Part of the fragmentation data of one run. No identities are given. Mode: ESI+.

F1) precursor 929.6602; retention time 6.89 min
m/z: 158.962 245.117 303.169 321.181 331.165 367.187 499.240 869.625 929.668
height: 51 57 54 269 73 78 64 318 999

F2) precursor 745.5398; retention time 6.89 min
m/z: 81.071 95.908 141.918 263.127 327.083 345.280 396.334 409.183 442.955 521.309 615.250 633.434 745.551
height: 30 24 27 28 25 35 26 28 27 116 30 202 999

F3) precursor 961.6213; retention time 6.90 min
m/z: 211.112 229.122 239.108 257.117 267.102 275.127 285.113 303.123 313.105 321.133 331.117 349.129 367.140 961.621
height: 114 67 94 291 229 66 647 580 126 102 352 376 111 999

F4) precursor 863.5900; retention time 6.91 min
m/z: 201.091 219.102 229.087 233.080 247.096 265.108 275.091 283.118 293.101 311.112 602.041 691.428 803.567 863.588
height: 47 81 62 57 393 90 179 58 338 574 47 50 70 999

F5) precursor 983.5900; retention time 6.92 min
m/z: 85.028 97.028 127.039 207.912 318.907 405.139 420.922 645.350 673.375 915.422 915.601
height: 43 30 45 38 37 47 32 251 126 58 999

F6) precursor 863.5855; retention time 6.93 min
m/z: 201.091 219.102 227.092 229.086 233.081 247.096 265.107 275.092 283.116 293.102 311.113 367.174 424.431 863.585
height: 100 223 91 95 71 568 250 284 64 429 413 52 49 999

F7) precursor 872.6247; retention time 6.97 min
m/z: 244.170 270.150 272.165 274.144 288.160 298.143 316.155 334.165 362.161 588.352 700.478 760.502 812.602 872.623
height: 37 57 43 38 69 40 56 32 77 54 114 39 137 999

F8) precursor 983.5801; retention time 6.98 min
m/z: 115.982 167.847 301.305 324.233 337.188 405.137 459.989 542.853 642.502 645.347 671.510 915.601 929.743
height: 45 38 36 43 41 37 39 45 50 340 46 999 47

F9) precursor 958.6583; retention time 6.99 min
m/z: 91.025 269.152 286.951 296.163 314.174 342.169 352.729 360.182 388.178 562.146 582.003 796.575 898.638 958.654
height: 56 58 53 91 191 204 56 67 103 63 57 64 118 999

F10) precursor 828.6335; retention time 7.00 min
m/z: 84.975 179.105 207.137 260.886 279.158 293.179 349.237 391.283 430.986 449.510 455.141 463.306 575.430 828.634
height: 17 27 73 18 69 17 66 690 18 21 18 71 152 999

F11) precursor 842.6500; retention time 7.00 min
m/z: 91.926 203.000 220.267 359.322 385.773 398.336 488.264 506.271 565.465 600.386 618.402 730.523 842.649
height: 21 18 18 17 17 22 30 70 21 26 130 291 999

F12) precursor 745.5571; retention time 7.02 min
m/z: 140.911 145.066 409.185 521.310 619.388 633.437 745.559
height: 12 14 27 117 17 173 999

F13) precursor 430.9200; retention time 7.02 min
m/z: 79.927 90.977 129.939 158.964 226.952
height: 38 682 32 737 999

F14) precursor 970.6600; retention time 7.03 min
m/z: 308.166 326.176 336.159 344.186 354.172 372.181 382.164 400.178 418.185 551.844 798.512 850.625 910.633 970.654
height: 176 155 128 78 142 138 49 142 195 46 51 65 80 999

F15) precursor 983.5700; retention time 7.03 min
m/z: 75.055 168.073 324.169 335.219 645.346 671.486 673.378 685.467 727.654 877.758 915.603 950.464
height: 43 44 45 210 80 93 63 64 45 47 999 50

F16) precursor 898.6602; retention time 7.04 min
m/z: 213.091 241.086 259.097 261.112 287.091 305.100 323.113 323.728 373.441 374.196 379.175
height: 91 87 111 67 97 331 999 54 49 61 84

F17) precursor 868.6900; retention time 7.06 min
m/z: 161.096 189.091 207.102 217.087 233.081 235.097 279.086 297.096 362.164 469.876
height: 46 221 228 87 142 245 432 999 42 40

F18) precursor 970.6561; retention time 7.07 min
m/z: 280.169 298.184 308.164 326.176 336.159 344.186 354.171 372.179 400.176 418.186 776.613 798.509 910.630 970.657
height: 47 36 313 250 150 43 212 128 63 75 43 53 163 999

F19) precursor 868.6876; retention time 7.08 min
m/z: 85.093 189.092 207.102 217.086 235.097 261.077 279.087 297.097 519.946 655.860 794.971
height: 30 68 196 57 373 142 319 999 38 44 48

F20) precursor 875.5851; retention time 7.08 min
m/z: 213.091 215.108 231.102 241.086 259.096 261.112 277.107 287.091 295.119 305.102 323.113 643.415 815.564 875.586
height: 174 58 126 135 321 32 250 160 31 227 315 71 126 999

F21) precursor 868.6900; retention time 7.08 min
m/z: 91.931 141.819 161.096 189.091 205.085 207.102 217.086 233.081 235.097 251.091 261.075 279.087 297.097 792.744
height: 25 23 30 101 37 161 42 51 183 36 51 358 999 30

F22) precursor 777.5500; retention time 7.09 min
m/z: 82.869 177.092 193.087 221.081 223.099 247.756 249.076 267.088 272.048 285.097 292.366 302.889 382.204 777.550
height: 18 39 37 251 23 21 329 172 20 99 19 21 19 999

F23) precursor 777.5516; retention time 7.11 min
m/z: 76.090 181.797 193.086 221.081 239.094 249.076 267.086 285.095 375.277 777.552
height: 46 52 61 472 52 343 249 99 48 999

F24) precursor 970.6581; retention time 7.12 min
m/z: 90.977 91.925 308.165 326.176 327.160 336.162 354.172 372.183 400.177 418.184 426.261 476.504 910.636 970.654
height: 44 39 86 162 62 58 186 58 66 57 43 39 55 999

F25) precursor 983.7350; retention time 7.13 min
m/z: 149.167 335.221 614.710 639.862 645.357 671.487 685.464 915.598
height: 90 999 97 98 288 858 335 670

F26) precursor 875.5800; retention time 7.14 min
m/z: 198.975 213.091 221.081 231.102 241.086 245.081 259.096 261.111 277.108 287.091 295.118 305.102 323.112 875.583
height: 170 112 248 294 174 237 689 95 545 341 248 457 664 999

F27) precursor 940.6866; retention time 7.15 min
m/z: 91.926 226.953 256.170 282.149 284.165 302.174 310.144 328.154 346.165 374.160 544.289 656.411 768.534 940.685
height: 36 40 41 66 35 58 56 135 48 167 43 49 121 999

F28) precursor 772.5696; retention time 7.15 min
m/z: 83.010 151.074 179.104 207.136 267.157 279.157 321.205 335.220 349.234 391.283 419.833 519.366 575.434 772.572
height: 31 21 34 86 28 36 22 527 35 463 20 117 28 999

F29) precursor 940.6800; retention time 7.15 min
m/z: 158.965 226.951 256.169 282.149 302.178 310.142 328.155 357.201 501.321 544.286 631.662 768.536 880.659 940.687
height: 36 48 53 139 40 46 49 37 40 43 40 66 123 999

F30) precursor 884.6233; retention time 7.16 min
m/z: 254.152 256.170 282.149 284.165 300.162 302.175 325.693 328.155 374.161 392.168 712.478 772.500 824.599 884.625
height: 61 83 156 73 46 83 43 152 184 43 83 57 66 999

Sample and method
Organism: Bacillus subtilis
MS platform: Q Exactive
Sample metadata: medium: LB; material: whole cells
Study: Bacilus subtilis fungus interaction II
Tags: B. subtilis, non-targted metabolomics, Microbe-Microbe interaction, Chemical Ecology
